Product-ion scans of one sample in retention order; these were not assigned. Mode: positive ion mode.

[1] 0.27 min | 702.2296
163.0607 [6%] 191.0399 [4%] 200.0465 [3%] 263.0622 [4%] 272.0667 [12%] 281.0709 [8%] 321.0483 [3%] 344.0863 [5%] 353.0929 [19%] 362.0976 [100%] 363.0990 [5%] 364.0929 [3%] 365.1059 [46%]

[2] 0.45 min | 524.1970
85.0305 [6%] 119.0483 [21%] 123.0436 [13%] 136.0762 [68%] 145.0470 [8%] 147.0470 [15%] 163.0621 [8%] 165.0546 [100%] 166.0599 [15%] 182.0819 [81%] 183.0850 [7%] 184.0730 [25%] 185.0760 [9%] 407.0995 [8%]

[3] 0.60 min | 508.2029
91.0372 [2%] 103.0544 [4%] 120.0809 [100%] 121.0849 [14%] 131.0483 [7%] 145.0508 [2%] 149.0617 [4%] 166.0868 [68%] 167.0912 [8%]

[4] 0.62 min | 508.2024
85.0308 [3%] 103.0517 [3%] 107.0481 [3%] 120.0811 [100%] 121.0834 [12%] 131.0485 [5%] 145.0477 [3%] 149.0601 [3%] 163.0586 [5%] 166.0865 [77%] 167.0907 [8%] 168.0914 [3%] 273.0559 [3%] 365.1002 [7%]

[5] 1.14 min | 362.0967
81.0301 [27%] 88.0545 [36%] 99.0435 [26%] 112.0251 [27%] 127.0366 [65%] 144.0603 [27%] 145.0523 [100%] 163.0620 [61%] 170.9931 [27%] 213.8686 [27%] 255.9655 [27%] 260.1136 [85%] 279.0335 [48%] 360.2027 [35%]

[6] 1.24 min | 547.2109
144.0841 [13%] 145.0497 [8%] 146.0624 [21%] 159.0941 [10%] 188.0711 [100%] 189.0741 [16%] 205.0987 [27%] 206.0973 [11%] 259.0341 [10%] 277.1672 [8%] 279.0378 [10%] 297.0570 [9%] 393.8651 [10%] 540.0018 [11%]

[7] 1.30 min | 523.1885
124.0504 [12%] 135.0511 [10%] 153.0430 [10%] 176.9842 [10%] 181.0724 [100%] 182.0711 [25%] 215.0739 [10%] 232.8995 [10%] 256.1150 [12%] 276.9456 [10%] 336.8031 [10%] 337.0147 [11%] 354.0064 [10%] 363.9036 [11%]

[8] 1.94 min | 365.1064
105.0327 [12%] 118.0758 [13%] 173.0632 [16%] 177.0212 [14%] 194.0311 [13%] 208.0052 [13%] 212.8901 [15%] 232.9632 [14%] 264.9801 [15%] 272.0188 [13%] 290.0108 [14%] 303.1175 [13%] 321.9692 [13%] 365.1013 [100%]

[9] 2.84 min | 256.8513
57.9086 [11%] 70.0557 [15%] 81.0695 [20%] 95.0855 [13%] 102.0913 [100%] 103.0959 [15%] 119.0325 [12%] 123.1169 [42%] 128.1091 [25%] 145.0495 [28%] 147.0292 [11%] 170.0742 [12%] 183.9106 [12%] 202.1081 [32%]

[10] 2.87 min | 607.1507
226.0281 [6%] 301.0739 [100%] 301.1391 [2%] 302.0760 [18%] 303.0691 [5%] 329.0684 [14%] 329.1531 [2%] 399.0661 [2%]

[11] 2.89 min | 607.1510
163.0833 [9%] 167.0332 [8%] 198.1005 [8%] 300.9481 [9%] 301.0734 [100%] 302.0821 [21%] 303.0752 [14%] 307.0862 [8%] 329.0726 [14%] 330.0825 [7%] 331.0650 [11%] 331.1217 [8%] 334.7015 [8%] 355.2343 [7%]

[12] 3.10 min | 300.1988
81.0701 [20%] 82.0731 [10%] 94.8958 [12%] 100.0769 [12%] 102.0914 [65%] 103.0968 [18%] 115.0370 [15%] 123.1170 [34%] 128.1063 [10%] 145.0507 [74%] 175.0143 [11%] 193.1349 [14%] 202.1080 [100%] 203.1140 [9%]

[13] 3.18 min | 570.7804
104.0512 [17%] 110.0719 [62%] 156.0769 [100%] 159.0754 [20%] 181.1333 [18%] 183.1488 [20%] 187.0738 [31%] 201.1069 [25%] 211.1456 [25%] 256.0978 [18%] 298.1744 [35%] 362.1310 [17%] 371.2282 [21%] 423.1930 [16%]

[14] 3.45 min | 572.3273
110.0713 [41%] 169.0990 [15%] 169.1321 [22%] 176.1231 [14%] 183.1483 [100%] 211.1432 [83%] 252.1072 [30%] 282.1807 [43%] 308.1824 [17%] 365.2072 [23%] 379.2280 [16%] 405.2254 [17%] 413.7278 [20%] 519.2645 [26%]

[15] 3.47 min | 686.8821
110.0710 [38%] 119.0817 [100%] 183.1492 [89%] 195.0767 [46%] 202.1189 [37%] 205.1197 [27%] 211.1447 [51%] 230.1151 [98%] 252.1093 [36%] 282.1802 [57%] 334.1841 [49%] 365.2072 [44%] 448.2322 [36%] 519.2713 [25%]

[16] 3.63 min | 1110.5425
86.0957 [11%] 169.1308 [8%] 183.1493 [17%] 189.1246 [7%] 211.1467 [21%] 212.1445 [6%] 219.1194 [7%] 286.1756 [100%] 287.1797 [27%] 365.1027 [9%] 385.2441 [6%] 386.2411 [12%] 680.3280 [7%] 1039.4670 [7%]

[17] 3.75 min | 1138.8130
86.0995 [9%] 102.0713 [9%] 183.1488 [50%] 189.1239 [11%] 211.1436 [47%] 212.1510 [10%] 286.1763 [100%] 287.1802 [29%] 385.2508 [21%] 973.4298 [10%] 1035.1003 [9%] 1038.2749 [10%] 1067.5647 [11%] 1126.8861 [8%]

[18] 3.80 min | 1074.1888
86.0945 [6%] 183.1503 [23%] 189.1232 [6%] 211.1447 [35%] 212.1497 [8%] 244.0921 [6%] 286.1761 [100%] 287.1779 [17%] 385.2450 [15%] 401.2383 [5%] 686.4120 [6%] 731.3227 [5%] 979.1252 [5%] 979.4769 [5%]

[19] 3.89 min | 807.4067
159.1136 [19%] 183.1506 [29%] 184.1516 [11%] 187.1099 [13%] 189.1231 [13%] 211.1454 [45%] 215.1524 [10%] 242.0782 [9%] 286.1761 [100%] 288.1875 [9%] 329.1172 [11%] 385.2453 [10%] 515.2159 [9%] 639.4761 [8%]

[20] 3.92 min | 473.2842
102.0919 [100%] 108.0900 [10%] 115.0368 [9%] 121.0337 [10%] 123.1160 [30%] 125.0987 [11%] 127.0798 [9%] 128.1069 [13%] 229.0795 [11%] 263.0354 [9%] 302.1868 [15%] 379.4618 [10%] 426.2887 [12%] 473.2860 [60%]

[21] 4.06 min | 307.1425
95.0488 [9%] 131.0015 [18%] 149.0108 [32%] 155.0366 [19%] 156.0424 [14%] 167.0214 [12%] 172.9899 [10%] 173.0490 [57%] 174.0510 [11%] 191.0595 [81%] 192.0620 [14%] 209.0696 [100%] 210.0735 [11%] 213.9500 [9%]

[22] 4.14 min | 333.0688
95.0869 [13%] 105.0422 [14%] 108.0461 [12%] 108.9696 [16%] 124.1147 [18%] 149.0627 [14%] 161.0407 [18%] 177.0554 [13%] 182.0280 [13%] 230.0415 [20%] 256.1660 [12%] 302.0978 [12%] 331.2127 [13%] 333.0693 [100%]

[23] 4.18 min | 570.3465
86.0994 [8%] 94.0758 [8%] 104.1090 [13%] 184.0770 [100%] 202.1120 [20%] 229.1411 [13%] 258.1147 [8%] 349.0389 [11%] 412.2156 [10%] 516.3166 [8%] 534.3270 [10%] 552.3284 [10%] 553.3326 [11%] 570.3461 [9%]

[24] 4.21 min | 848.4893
86.0977 [33%] 129.1019 [30%] 213.1587 [54%] 231.1703 [56%] 428.2166 [44%] 520.7538 [54%] 521.2532 [34%] 561.2764 [31%] 570.2858 [100%] 570.7845 [48%] 605.8398 [25%] 619.8209 [47%] 620.3175 [36%] 676.3611 [33%]

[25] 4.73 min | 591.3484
105.0698 [4%] 117.0707 [4%] 155.0859 [2%] 191.0851 [4%] 233.1326 [22%] 234.1348 [3%] 278.1903 [100%] 279.1945 [22%]

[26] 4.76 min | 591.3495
91.0525 [4%] 91.0700 [2%] 105.0692 [4%] 117.0706 [5%] 179.0861 [3%] 191.0850 [6%] 218.1074 [2%] 233.1323 [23%] 234.1388 [3%] 278.1904 [100%] 279.1954 [16%] 280.1946 [5%]

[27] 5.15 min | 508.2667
98.9867 [13%] 99.0837 [14%] 149.0983 [12%] 149.1312 [16%] 171.1048 [13%] 229.1379 [16%] 275.2062 [19%] 293.2116 [100%] 294.2145 [15%] 337.9641 [14%] 349.2240 [12%] 367.2466 [32%] 429.2007 [16%] 430.2101 [14%]

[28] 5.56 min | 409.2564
87.0483 [10%] 139.1709 [12%] 158.0233 [11%] 171.0712 [10%] 189.0463 [11%] 192.9418 [14%] 198.9884 [11%] 247.1820 [11%] 256.0928 [12%] 273.1019 [15%] 281.8365 [11%] 290.0854 [11%] 292.8989 [11%] 409.2558 [100%]

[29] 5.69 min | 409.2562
115.0070 [14%] 143.0884 [10%] 167.0853 [10%] 175.0220 [11%] 190.1081 [9%] 202.0818 [11%] 230.0836 [10%] 259.0819 [10%] 277.7730 [10%] 289.1412 [10%] 343.0478 [9%] 350.1718 [10%] 407.2332 [9%] 409.2553 [100%]

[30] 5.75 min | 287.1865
103.0557 [9%] 115.0555 [28%] 122.1011 [9%] 133.1013 [9%] 135.0448 [47%] 143.0492 [52%] 149.0291 [12%] 156.0949 [9%] 159.0476 [25%] 161.0612 [9%] 167.9729 [10%] 171.0459 [26%] 201.0560 [100%] 202.0565 [28%]

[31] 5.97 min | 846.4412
119.0861 [100%] 120.0895 [11%] 129.0556 [6%] 133.0660 [4%] 135.0808 [49%] 136.0833 [6%] 147.0659 [8%] 263.1254 [2%] 281.1388 [26%] 282.1421 [6%] 295.1151 [2%] 415.2111 [77%] 416.2150 [19%] 437.1938 [59%]

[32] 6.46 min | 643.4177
276.1985 [2%] 294.2119 [3%] 331.1901 [5%] 333.2035 [100%] 334.2054 [22%] 335.2135 [10%] 337.2352 [4%] 351.1977 [2%] 367.1808 [2%]

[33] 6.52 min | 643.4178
173.8775 [7%] 246.0612 [7%] 293.2092 [9%] 295.2206 [9%] 313.1759 [8%] 331.1881 [7%] 333.2038 [100%] 334.0290 [6%] 334.2055 [38%] 335.2109 [13%] 343.1743 [13%] 355.1814 [6%] 365.1006 [7%] 426.9689 [6%]

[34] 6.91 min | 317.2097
95.0817 [10%] 105.0722 [12%] 108.0921 [13%] 112.0545 [14%] 115.0539 [10%] 121.1038 [12%] 123.1203 [12%] 161.0940 [10%] 166.1385 [11%] 179.1512 [11%] 190.1656 [11%] 193.0879 [14%] 195.1679 [12%] 317.2070 [100%]

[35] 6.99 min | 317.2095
81.9920 [10%] 91.0575 [21%] 105.0724 [13%] 117.0702 [26%] 129.0739 [16%] 141.0744 [17%] 143.0847 [10%] 145.1043 [16%] 151.1121 [10%] 159.1171 [17%] 165.1255 [11%] 169.0999 [10%] 177.1302 [10%] 317.2081 [100%]

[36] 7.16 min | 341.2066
77.0382 [7%] 131.0001 [10%] 132.9959 [7%] 156.9828 [7%] 174.9890 [10%] 185.0108 [8%] 189.0023 [9%] 257.1367 [9%] 258.1451 [8%] 275.1532 [14%] 293.1645 [12%] 313.1334 [7%] 339.1981 [7%] 341.2051 [100%]

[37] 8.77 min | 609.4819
116.0798 [13%] 141.0721 [13%] 159.9256 [12%] 172.0998 [11%] 210.1120 [12%] 280.8462 [12%] 296.7591 [15%] 327.2271 [100%] 328.2328 [26%] 345.2496 [12%] 365.0974 [15%] 391.1046 [11%] 501.4475 [11%] 553.2004 [11%]

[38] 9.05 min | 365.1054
90.9771 [8%] 124.0861 [9%] 125.0001 [8%] 135.9326 [8%] 137.1357 [9%] 145.0999 [13%] 149.0210 [9%] 158.0882 [9%] 163.1112 [9%] 184.8903 [10%] 241.0449 [8%] 319.3031 [8%] 363.3462 [9%] 365.1041 [100%]

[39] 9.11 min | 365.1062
90.9770 [13%] 149.1383 [11%] 160.9804 [12%] 169.0489 [13%] 176.0992 [12%] 184.8868 [22%] 197.0663 [11%] 229.1677 [13%] 233.0934 [12%] 317.2105 [12%] 331.9211 [12%] 347.1132 [13%] 362.3084 [11%] 365.1044 [100%]

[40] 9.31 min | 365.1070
79.0528 [9%] 94.0730 [11%] 123.0830 [12%] 131.0824 [10%] 133.0997 [10%] 149.0978 [11%] 149.1342 [9%] 158.9648 [9%] 184.8901 [19%] 239.1239 [9%] 246.1588 [9%] 284.8154 [10%] 347.0926 [12%] 365.1057 [100%]

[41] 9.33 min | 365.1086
80.9768 [13%] 90.9738 [13%] 119.0829 [12%] 135.0818 [11%] 184.8927 [15%] 218.8726 [11%] 225.1128 [11%] 253.9133 [11%] 269.2765 [11%] 272.8667 [11%] 277.1190 [11%] 296.3326 [11%] 305.0896 [14%] 365.1078 [100%]

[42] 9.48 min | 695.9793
87.0464 [100%] 117.0944 [26%] 145.0893 [33%] 184.8891 [24%] 203.1291 [59%] 226.9565 [23%] 233.0785 [23%] 284.8207 [31%] 291.2209 [22%] 319.2174 [22%] 417.2527 [48%] 457.2859 [24%] 533.3295 [37%] 675.9615 [27%]

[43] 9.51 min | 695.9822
87.0457 [98%] 88.0477 [51%] 117.0928 [64%] 184.8905 [100%] 203.1333 [62%] 216.9274 [42%] 261.1759 [41%] 288.1596 [41%] 319.2192 [60%] 341.2012 [48%] 377.3138 [42%] 475.2932 [42%] 593.3925 [44%] 675.4457 [45%]

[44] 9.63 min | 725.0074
87.0457 [61%] 117.0958 [84%] 157.1305 [77%] 158.9691 [48%] 203.1321 [100%] 204.1370 [56%] 261.1705 [76%] 284.8200 [45%] 359.2048 [49%] 361.2746 [46%] 364.2672 [64%] 492.7615 [52%] 552.7717 [46%] 704.4757 [49%]

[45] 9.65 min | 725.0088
87.0474 [100%] 175.1378 [45%] 184.8971 [43%] 203.1320 [36%] 261.1713 [36%] 285.8205 [25%] 289.1647 [28%] 341.2832 [24%] 365.1146 [30%] 394.8014 [25%] 399.2415 [29%] 417.2525 [39%] 475.2871 [28%] 704.9834 [34%]

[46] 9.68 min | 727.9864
87.0470 [39%] 90.9786 [29%] 158.0880 [30%] 175.1315 [26%] 213.1272 [26%] 235.1645 [27%] 252.8832 [27%] 302.8305 [29%] 365.1172 [36%] 422.7505 [26%] 457.1845 [28%] 534.3431 [29%] 704.4958 [34%] 727.9860 [100%]

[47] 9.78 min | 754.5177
87.0450 [100%] 89.0517 [28%] 107.9685 [39%] 150.1138 [31%] 163.0202 [27%] 184.8914 [44%] 203.1280 [62%] 233.1710 [52%] 284.8119 [35%] 341.1889 [49%] 417.2475 [33%] 592.3635 [35%] 733.4940 [48%] 733.9951 [46%]

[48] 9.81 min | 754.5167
87.0434 [100%] 117.0916 [14%] 145.0854 [19%] 169.1268 [14%] 184.8986 [17%] 190.9095 [20%] 203.1318 [20%] 261.1673 [16%] 284.8114 [15%] 359.2054 [15%] 361.2768 [17%] 417.2640 [14%] 592.3868 [15%] 734.0032 [23%]

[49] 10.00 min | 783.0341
87.0446 [42%] 157.1178 [56%] 175.1375 [49%] 203.1300 [100%] 226.9513 [43%] 261.1701 [51%] 294.9402 [61%] 313.1962 [53%] 365.1074 [68%] 399.2327 [53%] 475.2915 [64%] 762.4783 [45%] 763.0184 [53%] 763.5115 [73%]

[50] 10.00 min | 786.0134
87.0447 [45%] 177.0134 [14%] 184.0758 [28%] 203.1321 [20%] 243.9421 [18%] 284.8161 [19%] 359.2089 [23%] 399.2218 [30%] 417.2441 [15%] 473.2730 [14%] 591.3699 [19%] 704.4564 [15%] 762.5123 [40%] 786.0121 [100%]

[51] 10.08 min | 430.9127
90.9774 [11%] 150.0919 [13%] 158.0837 [10%] 158.9644 [19%] 163.1496 [19%] 165.1258 [11%] 172.0999 [10%] 184.8877 [17%] 226.9496 [25%] 242.8604 [11%] 257.9383 [10%] 264.1787 [12%] 365.1065 [100%] 429.2801 [13%]

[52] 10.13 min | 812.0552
87.0442 [100%] 115.0754 [40%] 117.0913 [46%] 145.0838 [28%] 200.1193 [53%] 203.1273 [44%] 226.9517 [32%] 229.1385 [32%] 233.1727 [39%] 261.1694 [33%] 319.2094 [27%] 371.2340 [26%] 429.2847 [29%] 791.5254 [34%]

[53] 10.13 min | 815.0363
87.0461 [22%] 88.0464 [9%] 203.1286 [12%] 226.9510 [18%] 255.1533 [9%] 287.1945 [9%] 352.8021 [9%] 400.9506 [10%] 414.7517 [9%] 417.2394 [11%] 475.2880 [9%] 791.5312 [11%] 792.0277 [23%] 815.0365 [100%]

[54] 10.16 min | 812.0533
87.0443 [100%] 117.0889 [61%] 145.0848 [64%] 157.1214 [40%] 200.1219 [82%] 203.1286 [83%] 204.1348 [48%] 216.9192 [40%] 261.1729 [70%] 475.2885 [69%] 533.3237 [52%] 707.4532 [43%] 762.5116 [34%] 791.5109 [39%]

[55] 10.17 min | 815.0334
87.0445 [28%] 117.0878 [15%] 162.9944 [11%] 175.1314 [14%] 184.9795 [9%] 200.1189 [20%] 203.1276 [10%] 343.2209 [9%] 417.2431 [14%] 534.3293 [11%] 591.3671 [10%] 708.4711 [11%] 792.0324 [11%] 815.0387 [100%]

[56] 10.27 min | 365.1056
47.9878 [13%] 90.9755 [10%] 121.0645 [13%] 135.0036 [22%] 158.9643 [16%] 162.9990 [11%] 180.0171 [12%] 184.9066 [14%] 192.0784 [12%] 226.9494 [16%] 250.2007 [11%] 261.1049 [10%] 309.1420 [10%] 365.1054 [100%]

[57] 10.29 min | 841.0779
87.0436 [100%] 145.0871 [28%] 157.1218 [33%] 200.1215 [55%] 203.1271 [56%] 229.1448 [32%] 233.1787 [38%] 243.9446 [27%] 261.1710 [46%] 417.2418 [34%] 533.3365 [25%] 820.5607 [25%] 821.0515 [33%] 823.5409 [34%]

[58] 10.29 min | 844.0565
87.0445 [23%] 145.0833 [9%] 200.1225 [15%] 203.1308 [9%] 216.9206 [13%] 226.9507 [8%] 229.1453 [10%] 261.1663 [8%] 475.2773 [7%] 650.4210 [9%] 820.5663 [7%] 821.0655 [8%] 841.5748 [9%] 844.0517 [100%]

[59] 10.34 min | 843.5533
87.0454 [21%] 200.1171 [10%] 203.1304 [26%] 226.9493 [11%] 274.9313 [14%] 316.7155 [10%] 338.9625 [11%] 419.2370 [11%] 475.2885 [21%] 533.3341 [13%] 549.9323 [10%] 707.4700 [16%] 822.0641 [11%] 843.5527 [100%]

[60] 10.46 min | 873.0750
87.0445 [18%] 117.0920 [11%] 203.1287 [29%] 229.1514 [11%] 261.1707 [11%] 320.2349 [9%] 408.9512 [10%] 415.2422 [9%] 473.2734 [11%] 689.4485 [11%] 715.5961 [10%] 748.4864 [10%] 823.5397 [14%] 873.0775 [100%]

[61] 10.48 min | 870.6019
87.0433 [100%] 145.0841 [48%] 158.9644 [30%] 175.1329 [50%] 200.1202 [68%] 203.1261 [52%] 221.1464 [29%] 291.2162 [39%] 316.2107 [31%] 359.1983 [39%] 707.4521 [42%] 849.5908 [32%] 850.0633 [36%] 870.6007 [31%]

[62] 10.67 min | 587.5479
90.9757 [25%] 107.0921 [14%] 184.8917 [14%] 208.9578 [13%] 213.0135 [16%] 216.9210 [21%] 216.9388 [13%] 217.0778 [14%] 226.9481 [26%] 227.9537 [17%] 365.1145 [20%] 578.2757 [15%] 585.5042 [22%] 587.5496 [100%]

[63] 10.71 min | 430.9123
90.9765 [47%] 92.9825 [13%] 105.0754 [13%] 137.0216 [14%] 158.9656 [63%] 162.0515 [19%] 226.9496 [57%] 229.0805 [13%] 245.0796 [12%] 365.1042 [100%] 366.1094 [17%] 387.2805 [18%] 429.2308 [20%] 429.3070 [18%]

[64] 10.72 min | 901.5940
88.0488 [18%] 129.9938 [24%] 157.1223 [22%] 200.1296 [25%] 226.9529 [29%] 233.1734 [20%] 265.9611 [19%] 298.9749 [26%] 324.9969 [20%] 467.1126 [19%] 476.2810 [20%] 707.4474 [22%] 899.5872 [19%] 901.5946 [100%]

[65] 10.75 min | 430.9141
90.9762 [46%] 107.9745 [13%] 147.0052 [11%] 148.9881 [15%] 158.9645 [53%] 177.0161 [22%] 184.9906 [12%] 185.0393 [13%] 226.9537 [27%] 238.0394 [12%] 246.9790 [12%] 365.1067 [100%] 429.2766 [12%] 429.3174 [17%]

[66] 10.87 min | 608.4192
107.9725 [4%] 148.9845 [6%] 167.9269 [4%] 216.9204 [4%] 216.9643 [3%] 270.9720 [5%] 333.2377 [4%] 357.2342 [3%] 373.2318 [5%] 394.2009 [3%] 452.7815 [4%] 541.3798 [3%] 606.6378 [4%] 608.4205 [100%]

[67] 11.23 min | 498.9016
87.0463 [15%] 90.9760 [26%] 146.9134 [13%] 158.9649 [20%] 162.9964 [27%] 177.0132 [20%] 184.9831 [14%] 204.0846 [13%] 226.9496 [36%] 230.9895 [17%] 296.9978 [13%] 365.1042 [100%] 366.1134 [18%] 465.2332 [12%]

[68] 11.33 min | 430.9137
90.9794 [41%] 91.9810 [16%] 101.0598 [12%] 148.9800 [14%] 158.9659 [51%] 177.0134 [19%] 186.1088 [12%] 212.9802 [13%] 226.9552 [13%] 245.1144 [11%] 365.1058 [100%] 366.1134 [12%] 368.2205 [11%] 429.3156 [26%]

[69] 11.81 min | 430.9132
90.9767 [50%] 158.9633 [55%] 184.9792 [19%] 226.9510 [56%] 227.0289 [12%] 267.0483 [15%] 294.9291 [13%] 347.0943 [13%] 365.1047 [100%] 365.1779 [13%] 366.1008 [25%] 428.3012 [17%] 428.4602 [14%] 429.2956 [14%]

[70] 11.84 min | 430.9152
90.9775 [30%] 107.9679 [10%] 144.0723 [12%] 158.9640 [49%] 161.0187 [16%] 174.1004 [12%] 177.0124 [16%] 197.0834 [10%] 213.0111 [16%] 226.9569 [21%] 276.1425 [10%] 365.1043 [100%] 366.1094 [13%] 429.2188 [12%]

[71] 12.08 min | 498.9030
90.9743 [35%] 144.9879 [13%] 158.9653 [100%] 161.0200 [18%] 163.0008 [16%] 164.0014 [15%] 204.1307 [13%] 226.8784 [16%] 226.9518 [80%] 269.1258 [13%] 277.8932 [12%] 280.9935 [19%] 345.1988 [16%] 365.1074 [79%]

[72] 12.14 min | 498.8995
90.9764 [23%] 121.0620 [13%] 158.0879 [14%] 158.9645 [100%] 161.0187 [14%] 162.9970 [17%] 167.0620 [13%] 172.0914 [14%] 190.0037 [13%] 226.9520 [66%] 360.8792 [13%] 365.1063 [81%] 495.9507 [14%] 497.3955 [23%]

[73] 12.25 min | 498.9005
90.9782 [89%] 158.9636 [100%] 161.0191 [23%] 163.0011 [19%] 168.8965 [16%] 172.0981 [30%] 179.0341 [14%] 194.0863 [15%] 226.9508 [68%] 226.9918 [15%] 275.0332 [17%] 365.1055 [66%] 366.1073 [20%] 496.5712 [16%]

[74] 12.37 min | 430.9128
90.9769 [54%] 111.0469 [13%] 132.9823 [11%] 158.9652 [91%] 161.0226 [12%] 162.9979 [15%] 177.0174 [15%] 177.1324 [12%] 184.8905 [10%] 226.9530 [40%] 365.1045 [100%] 366.1098 [20%] 385.2601 [15%] 429.2816 [25%]

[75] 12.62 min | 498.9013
87.0428 [16%] 90.9770 [36%] 107.0553 [14%] 152.0930 [14%] 158.9639 [81%] 161.0212 [21%] 163.0709 [14%] 172.0944 [14%] 213.0123 [19%] 226.9524 [54%] 229.0420 [14%] 304.3305 [14%] 361.1374 [15%] 365.1056 [100%]

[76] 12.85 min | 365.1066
83.0919 [11%] 90.9810 [40%] 158.9651 [29%] 159.1147 [15%] 161.0182 [13%] 162.0189 [11%] 162.9991 [29%] 226.9533 [21%] 255.1013 [15%] 279.1167 [12%] 295.2236 [11%] 327.2483 [11%] 363.1474 [19%] 365.1057 [100%]

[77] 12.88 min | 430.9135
90.9371 [12%] 90.9754 [76%] 158.9646 [69%] 160.9734 [11%] 177.0149 [27%] 184.8914 [11%] 184.9819 [18%] 213.0074 [18%] 224.0031 [12%] 226.9508 [69%] 227.0240 [22%] 365.1039 [100%] 429.2757 [13%] 429.3152 [39%]

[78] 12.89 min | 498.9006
90.9775 [36%] 123.0421 [11%] 158.9646 [100%] 162.9956 [19%] 172.1045 [13%] 175.0350 [13%] 213.0096 [18%] 226.9505 [33%] 267.0469 [16%] 309.1267 [14%] 365.1061 [61%] 366.1070 [16%] 497.3241 [12%] 497.3915 [14%]

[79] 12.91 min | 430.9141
90.9778 [21%] 158.9650 [65%] 161.0222 [14%] 173.1076 [9%] 213.0093 [9%] 226.9527 [21%] 227.0256 [12%] 293.1810 [10%] 365.1064 [100%] 365.1786 [9%] 366.1284 [10%] 388.2477 [9%] 429.2202 [12%] 429.2833 [25%]

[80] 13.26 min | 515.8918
90.9763 [35%] 107.9645 [99%] 148.9807 [38%] 158.9640 [100%] 171.0087 [35%] 175.0360 [35%] 177.0217 [61%] 226.9536 [87%] 243.9409 [49%] 245.0053 [34%] 247.0569 [42%] 315.2019 [37%] 355.4103 [40%] 365.1018 [95%]

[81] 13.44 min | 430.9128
90.8594 [15%] 90.9776 [25%] 105.9963 [15%] 115.0367 [13%] 158.9655 [88%] 158.9927 [13%] 177.0135 [14%] 178.9993 [13%] 226.9520 [34%] 227.0180 [21%] 269.1473 [12%] 293.0137 [12%] 365.1037 [100%] 429.2801 [39%]

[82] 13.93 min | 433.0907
90.9755 [24%] 123.0412 [14%] 145.1002 [12%] 158.9664 [18%] 163.0006 [28%] 166.1389 [11%] 177.0123 [12%] 203.0428 [13%] 226.9520 [27%] 365.1047 [100%] 366.1135 [27%] 366.1753 [15%] 367.1078 [12%] 431.2827 [18%]

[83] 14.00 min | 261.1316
107.9646 [14%] 119.0866 [13%] 122.0650 [17%] 123.0458 [18%] 146.0727 [15%] 161.0964 [16%] 164.1069 [19%] 189.0872 [18%] 205.1224 [15%] 206.1162 [27%] 219.1210 [12%] 220.1712 [18%] 245.1550 [16%] 261.1298 [100%]

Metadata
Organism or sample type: Homo sapiens
Mass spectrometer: maXis
Method: RPLC positive mode, maXis impact HD
Material: breast milk
Data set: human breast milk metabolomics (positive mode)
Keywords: breast milk, prenatal, drugs
